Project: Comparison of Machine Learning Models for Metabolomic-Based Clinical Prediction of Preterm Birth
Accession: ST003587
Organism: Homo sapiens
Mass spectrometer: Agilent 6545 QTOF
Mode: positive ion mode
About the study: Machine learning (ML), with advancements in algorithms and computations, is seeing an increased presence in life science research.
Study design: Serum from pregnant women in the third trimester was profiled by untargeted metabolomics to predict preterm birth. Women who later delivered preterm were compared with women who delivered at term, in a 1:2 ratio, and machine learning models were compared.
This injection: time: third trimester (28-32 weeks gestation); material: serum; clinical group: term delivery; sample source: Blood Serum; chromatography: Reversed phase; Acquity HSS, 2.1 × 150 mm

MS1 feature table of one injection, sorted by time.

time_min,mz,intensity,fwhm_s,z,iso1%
10.50,78.999,4.1e2,6,-,-
10.50,221.116,4.1e2,2,-,-
10.51,611.913,6.3e2,14,-,-
10.51,441.283,4.3e2,3,-,-
10.51,397.196,4.4e2,3,-,-
10.52,494.840,1.2e3,12,2,54
10.53,614.391,2.1e3,14,2,63
10.54,547.380,1.0e3,9,-,-
10.54,612.415,5.2e2,12,-,-
10.55,498.321,7.0e2,12,-,-
10.55,495.641,4.2e2,12,-,-
10.57,737.500,1.9e3,11,1,36
10.57,486.327,5.1e2,14,-,-
10.59,397.197,5.6e2,4,-,-
10.59,495.306,5.4e2,14,-,-
10.59,537.338,4.3e2,3,-,-
10.60,380.245,5.4e2,11,-,-
10.60,138.980,4.2e2,64,-,-
10.60,90.976,4.0e2,35,-,-
10.61,475.806,2.1e3,13,-,-
10.61,590.402,5.5e2,15,-,-
10.61,592.378,2.5e3,13,1,26
10.61,480.631,5.5e2,12,-,-
10.61,493.312,4.0e2,3,-,-
10.62,78.999,4.0e2,5,-,-
10.62,317.207,5.4e2,5,-,-
10.62,709.451,4.9e2,13,-,-
10.63,592.880,1.7e3,13,-,-
10.63,473.328,6.5e2,10,-,-
10.63,449.285,4.2e2,3,-,-
10.63,405.259,4.1e2,3,-,-
10.64,480.965,4.7e2,14,-,-
10.64,236.164,1.1e3,4,-,-
10.64,399.198,7.1e2,5,-,-
10.64,361.234,4.6e2,5,-,-
10.65,589.900,8.8e2,13,-,-
10.65,199.093,2.6e3,4,2,26
10.65,399.249,1.2e3,3,-,-
10.65,299.161,7.1e2,5,-,-
10.66,262.143,2.4e3,4,1,15
10.66,472.827,1.1e3,12,-,-
10.66,161.096,9.5e2,4,-,-
10.66,316.666,5.2e2,3,-,-
10.66,158.067,4.3e2,3,-,-
10.66,927.620,4.2e2,10,-,-
10.66,68.994,4.1e2,2,-,-
10.66,464.313,1.1e3,7,-,-
10.66,296.152,9.3e2,3,-,-
10.66,300.090,5.6e2,4,-,-
10.66,259.063,5.3e2,4,-,-
10.67,126.964,4.0e2,33,-,-
10.69,465.955,4.7e2,15,-,-
10.70,571.368,7.2e2,11,-,-
10.70,283.224,6.8e2,8,-,-
10.70,567.887,9.2e2,12,-,-
10.70,687.939,4.8e2,15,-,-
10.70,415.301,4.5e2,9,-,-
10.71,570.866,1.8e3,13,-,-
10.72,503.353,4.2e2,7,-,-
10.73,570.365,2.8e3,12,-,-
10.73,693.474,1.7e3,10,1,30
10.73,687.438,6.9e2,12,-,-
10.74,453.793,1.7e3,11,-,-
10.75,568.388,5.5e2,13,-,-
10.75,883.593,5.2e2,12,-,-
10.75,327.250,9.6e2,11,1,26
10.76,450.814,7.7e2,12,2,50
10.76,454.295,4.9e2,13,-,-
10.76,371.275,9.2e2,12,-,-
10.76,68.993,3.9e2,8,-,-
10.78,397.197,5.8e2,5,-,-
10.78,101.071,4.3e2,27,-,-
10.79,335.124,1.5e3,3,-,-
10.79,665.425,1.0e3,12,1,36
10.80,367.187,1.3e3,5,1,26
10.80,567.349,7.1e2,5,-,-
10.81,549.355,6.0e2,14,-,-
10.81,662.947,4.0e2,11,2,88
10.82,665.926,7.5e2,13,-,-
10.83,545.874,1.0e3,12,-,-
10.83,91.007,9.6e2,228,-,-
10.83,92.006,5.4e2,87,-,-
10.85,546.375,6.0e2,11,-,-
10.85,508.374,4.5e2,6,-,-
10.86,438.286,7.3e2,8,-,-
10.86,643.913,9.7e2,12,-,-
10.87,431.279,2.2e3,12,-,-
10.88,643.412,1.3e3,13,-,-
10.89,839.568,8.1e2,9,-,-
10.89,78.999,4.6e2,15,-,-
10.90,649.448,9.4e2,10,1,43
10.90,428.801,5.5e2,11,-,-
10.90,514.653,4.6e2,12,-,-
10.90,644.415,4.2e2,8,-,-
10.90,431.780,1.0e3,11,-,-
10.90,269.246,5.7e2,5,-,-
10.90,402.263,4.3e2,2,-,-
10.91,314.304,9.4e2,3,-,-
10.91,524.362,6.0e2,13,-,-
10.92,495.292,2.0e3,3,1,29
10.92,339.156,1.2e3,4,-,-
10.92,341.152,4.9e2,4,-,-
10.92,349.176,4.2e2,3,-,-
10.92,239.131,4.3e2,2,-,-
10.93,526.840,1.8e3,12,-,-
10.93,523.861,9.1e2,12,-,-
10.94,279.158,2.0e3,4,1,31
10.94,324.216,2.0e3,4,1,21
10.94,149.023,2.3e3,4,-,-
10.94,579.291,1.4e3,3,1,32
10.94,515.347,4.4e2,12,-,-
10.95,640.934,4.4e2,12,2,82
10.97,124.964,8.2e2,187,-,-
10.97,411.092,7.2e2,4,-,-
10.98,618.921,5.1e2,14,-,-
11.00,527.342,6.5e2,14,-,-
11.01,354.263,4.7e2,4,-,-
11.02,499.978,4.6e2,10,-,-
11.02,621.901,1.0e3,13,-,-
11.03,619.423,4.0e2,11,-,-
11.04,621.399,1.5e3,13,1,30
11.04,795.542,8.2e2,11,-,-
11.04,409.265,1.3e3,11,-,-
11.05,485.302,4.8e2,11,3,63
11.07,501.848,8.7e2,13,2,55
11.08,505.329,6.0e2,12,-,-
11.08,409.767,5.1e2,13,-,-
11.08,600.389,4.0e2,12,-,-
11.09,327.228,9.0e2,5,-,-
11.09,605.421,4.6e2,8,-,-
11.11,596.908,6.6e2,12,-,-
11.12,599.386,1.7e3,14,2,64
11.13,186.583,5.7e2,3,-,-
11.14,694.446,5.1e2,15,-,-
11.16,160.949,4.1e2,3,-,-
11.17,101.071,4.2e2,25,-,-
11.18,479.834,6.8e2,14,2,56
11.20,361.176,2.6e3,6,1,20
11.20,482.313,2.3e3,10,2,47
11.21,577.373,1.8e3,12,2,61
11.22,574.894,6.4e2,11,2,57
11.22,483.316,4.2e2,10,-,-
11.22,470.627,4.2e2,6,-,-
11.23,581.364,5.3e2,7,-,-
11.24,751.516,6.8e2,11,-,-
11.24,672.934,4.4e2,12,-,-
11.27,672.433,5.8e2,16,-,-
11.28,349.176,1.9e3,4,1,23
11.29,391.186,1.3e3,4,1,24
11.30,211.112,8.8e2,3,-,-
11.30,385.168,7.4e2,4,-,-
11.31,439.187,1.9e3,3,1,23
11.31,173.132,4.5e2,3,-,-
11.32,190.598,5.7e2,3,-,-
11.32,460.268,4.3e2,12,-,-
11.33,509.306,7.1e2,7,-,-
11.33,460.299,1.6e3,11,-,-
11.34,362.179,4.8e2,8,-,-
11.34,553.383,4.4e2,10,-,-
11.35,467.307,6.6e2,10,-,-
11.35,555.359,1.6e3,12,2,58
11.35,707.489,5.0e2,9,-,-
11.36,460.801,7.4e2,10,-,-
11.36,650.921,6.0e2,12,-,-
11.37,552.882,5.8e2,10,-,-
11.37,556.363,4.1e2,11,-,-
11.38,457.821,5.3e2,10,-,-
11.42,361.176,2.3e3,8,-,-
11.42,649.447,5.3e2,7,-,-
11.43,650.420,6.9e2,12,-,-
11.44,313.213,4.4e2,8,-,-
11.44,533.346,1.2e3,13,1,21
11.45,201.976,1.3e3,91,-,-
11.45,530.869,6.0e2,16,-,-
11.46,479.260,1.4e3,4,1,25
11.46,327.228,6.8e2,4,-,-
11.47,723.427,1.1e3,2,1,47
11.47,605.421,7.9e2,6,1,39
11.48,203.971,5.8e2,64,-,-
11.48,114.956,4.6e2,66,-,-
11.48,145.955,4.5e2,43,-,-
11.49,321.238,8.1e2,3,-,-
11.49,561.395,9.0e2,6,-,-
11.50,182.961,4.7e2,100,-,-
11.50,78.999,4.1e2,9,-,-
11.51,517.370,7.5e2,6,1,35
11.51,223.988,5.5e2,86,-,-
11.52,628.406,7.5e2,14,2,71
11.52,92.006,4.6e2,18,-,-
11.53,473.343,7.7e2,6,-,-
11.54,438.286,7.1e2,13,2,51
11.54,533.848,6.3e2,14,-,-
11.54,233.190,9.2e2,3,-,-
11.56,78.999,4.4e2,10,-,-
11.58,429.317,7.7e2,5,-,-
11.59,140.068,4.2e2,11,-,-
11.59,606.394,7.9e2,14,-,-
11.59,297.239,4.8e2,6,-,-
11.59,385.291,4.3e2,7,-,-
11.60,368.423,5.0e2,22,-,-
